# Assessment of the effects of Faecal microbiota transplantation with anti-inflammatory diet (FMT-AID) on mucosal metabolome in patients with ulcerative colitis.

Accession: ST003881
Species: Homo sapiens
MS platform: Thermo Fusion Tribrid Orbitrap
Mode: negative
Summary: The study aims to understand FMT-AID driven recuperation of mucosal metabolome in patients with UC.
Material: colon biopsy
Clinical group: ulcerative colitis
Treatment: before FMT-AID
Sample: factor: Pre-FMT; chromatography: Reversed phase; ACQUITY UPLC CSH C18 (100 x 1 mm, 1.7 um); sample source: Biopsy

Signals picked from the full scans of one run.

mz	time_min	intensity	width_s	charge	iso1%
128.019	1.97	7.3e4	11	-	-
128.038	1.97	6.1e4	11	1	15
348.888	1.97	5.5e4	11	-	-
247.985	1.97	4.8e4	12	-	-
350.885	1.97	4.1e4	11	-	-
311.883	1.97	4.0e4	9	-	-
129.032	1.97	3.6e4	12	-	-
341.030	1.97	3.3e4	11	-	-
313.880	1.97	2.8e4	7	-	-
221.843	1.97	2.7e4	30	-	-
228.846	1.97	2.7e4	9	-	-
267.953	1.97	2.6e4	14	-	-
301.826	1.97	2.6e4	7	-	-
256.822	1.97	2.5e4	11	-	-
253.827	1.97	2.2e4	12	-	-
258.819	1.97	2.2e4	11	-	-
299.829	1.97	2.1e4	7	-	-
347.048	1.97	2.0e4	12	-	-
230.843	1.97	1.9e4	7	-	-
244.858	1.97	1.8e4	9	-	-
312.912	1.97	1.8e4	12	-	-
394.956	1.97	1.7e4	14	-	-
231.881	1.97	1.7e4	18	-	-
261.813	1.97	1.6e4	14	-	-
314.918	1.97	1.5e4	11	-	-
245.947	1.97	1.4e4	25	-	-
229.882	1.97	1.4e4	7	-	-
316.915	1.97	1.2e4	7	-	-
219.931	1.97	1.2e4	36	-	-
354.043	1.97	1.1e4	7	-	-
74.025	1.97	1.0e4	14	-	-
228.968	1.97	9.5e3	21	-	-
257.993	2.00	1.1e5	14	1	9
272.958	2.00	8.5e4	14	-	-
278.829	2.00	4.6e4	9	-	-
213.013	2.00	4.4e4	16	-	-
128.052	2.00	3.2e4	7	-	-
280.826	2.00	3.1e4	9	-	-
263.852	2.00	2.6e4	9	-	-
315.834	2.00	2.4e4	9	-	-
271.006	2.00	1.9e4	16	-	-
340.945	2.00	1.6e4	12	-	-
317.831	2.00	1.5e4	16	-	-
230.115	2.00	1.3e4	12	-	-
228.049	2.00	1.2e4	7	-	-
409.018	2.00	1.1e4	7	-	-
204.088	2.00	1.0e4	7	-	-
310.969	2.00	9.6e3	12	-	-
310.979	2.00	9.6e3	21	-	-
163.897	2.00	9.1e3	21	-	-
227.961	2.03	4.9e4	16	-	-
264.010	2.03	3.7e4	14	-	-
322.940	2.03	3.5e4	14	-	-
187.109	2.03	3.1e4	16	-	-
246.935	2.03	2.7e4	9	-	-
151.021	2.03	1.5e4	25	-	-
243.099	2.03	1.3e4	55	-	-
229.961	2.03	1.1e4	12	-	-
254.116	2.03	1.0e4	12	-	-
199.942	2.03	8.5e3	23	-	-
280.069	2.06	1.2e5	23	1	11
302.051	2.06	4.8e4	23	-	-
244.046	2.06	4.0e4	21	-	-
259.007	2.06	3.3e4	18	-	-
325.981	2.06	3.1e4	14	-	-
204.942	2.06	2.7e4	21	-	-
208.985	2.06	2.3e4	25	-	-
274.972	2.06	2.0e4	14	-	-
267.025	2.06	1.9e4	16	-	-
287.942	2.06	1.5e4	21	-	-
187.003	2.06	1.4e4	20	-	-
231.099	2.06	1.3e4	16	-	-
172.962	2.06	1.1e4	20	-	-
160.939	2.06	9.3e3	18	-	-
352.854	2.06	8.3e3	7	-	-
208.935	2.06	8.3e3	11	-	-
290.088	2.09	5.5e4	20	-	-
216.985	2.09	4.7e4	9	-	-
145.014	2.09	3.7e4	55	-	-
155.010	2.09	3.5e4	28	-	-
308.054	2.09	2.8e4	7	-	-
323.029	2.09	2.5e4	55	-	-
221.006	2.09	2.3e4	20	-	-
266.028	2.09	2.2e4	11	-	-
303.914	2.09	2.0e4	14	-	-
357.924	2.09	1.8e4	14	-	-
236.930	2.09	1.6e4	30	-	-
196.985	2.09	1.4e4	48	-	-
203.946	2.09	1.3e4	27	-	-
301.104	2.09	1.2e4	12	-	-
280.989	2.09	1.1e4	16	-	-
186.904	2.09	1.1e4	9	-	-
353.896	2.09	1.0e4	11	-	-
365.884	2.09	8.9e3	11	-	-
209.927	2.09	8.3e3	16	-	-
148.962	2.09	8.0e3	18	-	-
161.936	2.12	3.6e4	25	-	-
237.995	2.12	3.6e4	9	-	-
151.046	2.12	2.8e4	11	-	-
221.078	2.12	2.1e4	16	-	-
335.891	2.12	1.9e4	16	-	-
308.125	2.12	1.7e4	16	-	-
158.941	2.12	1.7e4	27	-	-
175.072	2.12	1.5e4	12	-	-
213.002	2.12	1.4e4	21	-	-
89.033	2.12	1.4e4	60	-	-
261.851	2.12	1.2e4	16	-	-
408.026	2.12	1.1e4	18	-	-
286.014	2.12	1.0e4	7	-	-
98.949	2.12	9.7e3	14	-	-
199.981	2.12	9.7e3	21	-	-
232.945	2.12	9.4e3	11	-	-
392.977	2.12	9.0e3	25	-	-
188.888	2.12	8.4e3	11	-	-
215.104	2.12	8.2e3	27	-	-
116.942	2.12	8.0e3	20	-	-
182.991	2.15	8.4e4	27	-	-
90.994	2.15	3.5e4	11	-	-
271.057	2.15	1.5e4	23	-	-
160.893	2.15	1.4e4	128	-	-
212.981	2.15	1.4e4	20	-	-
296.957	2.15	1.2e4	23	-	-
305.932	2.15	1.1e4	27	-	-
90.997	2.15	9.1e3	12	-	-
114.990	2.15	8.6e3	20	-	-
95.025	2.15	8.0e3	18	-	-
185.007	2.18	8.7e4	9	-	-
261.942	2.18	3.3e4	12	-	-
206.989	2.18	3.0e4	11	-	-
151.005	2.18	2.9e4	14	-	-
268.044	2.18	2.4e4	11	-	-
267.037	2.18	2.2e4	16	-	-
201.997	2.18	2.1e4	9	-	-
172.061	2.18	1.6e4	78	-	-
238.913	2.18	1.5e4	23	-	-
268.959	2.18	1.3e4	9	-	-
246.977	2.18	1.1e4	7	-	-
300.084	2.18	1.0e4	14	-	-
99.009	2.21	5.9e4	14	-	-
269.053	2.21	5.7e4	11	-	-
291.035	2.21	4.3e4	11	-	-
200.972	2.21	4.1e4	11	-	-
151.029	2.21	4.1e4	16	-	-
151.022	2.21	3.8e4	9	-	-
236.004	2.21	3.0e4	21	-	-
216.944	2.21	1.8e4	9	-	-
141.056	2.21	1.5e4	39	-	-
159.044	2.21	1.5e4	18	-	-
255.012	2.21	1.4e4	7	-	-
250.979	2.21	1.4e4	25	-	-
233.947	2.21	1.2e4	16	-	-
113.061	2.21	8.5e3	28	-	-
227.054	2.24	9.8e4	16	-	-
71.014	2.24	7.1e4	27	-	-
303.060	2.24	6.9e4	12	-	-
247.094	2.24	6.5e4	11	-	-
250.952	2.24	6.3e4	20	-	-
195.043	2.24	6.1e4	14	-	-
249.003	2.24	5.2e4	20	-	-
325.041	2.24	4.2e4	11	-	-
108.020	2.24	3.1e4	21	-	-
303.989	2.24	3.0e4	14	-	-
244.962	2.24	2.3e4	34	-	-
287.001	2.24	2.3e4	20	-	-
270.976	2.24	2.1e4	20	-	-
173.093	2.24	2.1e4	18	-	-
295.041	2.24	1.9e4	12	-	-
161.009	2.24	1.8e4	25	-	-
231.015	2.24	1.2e4	16	-	-
313.959	2.24	1.2e4	14	-	-
371.976	2.24	1.1e4	7	-	-
349.994	2.24	1.1e4	7	-	-
289.024	2.24	1.0e4	14	-	-
123.045	2.24	1.0e4	11	-	-
319.032	2.24	9.9e3	14	-	-
348.972	2.24	9.4e3	16	-	-
312.949	2.24	9.1e3	16	-	-
188.056	2.26	1.1e5	14	1	7
152.023	2.26	9.5e4	20	-	-
288.109	2.26	7.5e4	14	-	-
280.984	2.26	4.5e4	20	-	-
151.030	2.26	4.3e4	18	-	-
204.034	2.26	4.3e4	16	-	-
151.047	2.26	3.7e4	9	-	-
151.006	2.26	3.2e4	12	-	-
289.019	2.26	2.9e4	16	-	-
197.040	2.26	2.2e4	16	-	-
270.985	2.26	1.8e4	23	-	-
159.088	2.26	1.7e4	14	-	-
295.094	2.26	1.5e4	28	-	-
235.082	2.26	1.5e4	14	-	-
249.098	2.26	1.5e4	16	-	-
159.069	2.26	1.4e4	14	-	-
290.945	2.26	1.4e4	34	-	-
89.026	2.26	1.2e4	28	-	-
258.992	2.26	9.3e3	7	-	-
150.018	2.26	8.6e3	16	-	-
155.046	2.29	3.8e4	25	-	-
217.119	2.29	3.0e4	23	-	-
159.070	2.29	2.0e4	12	-	-
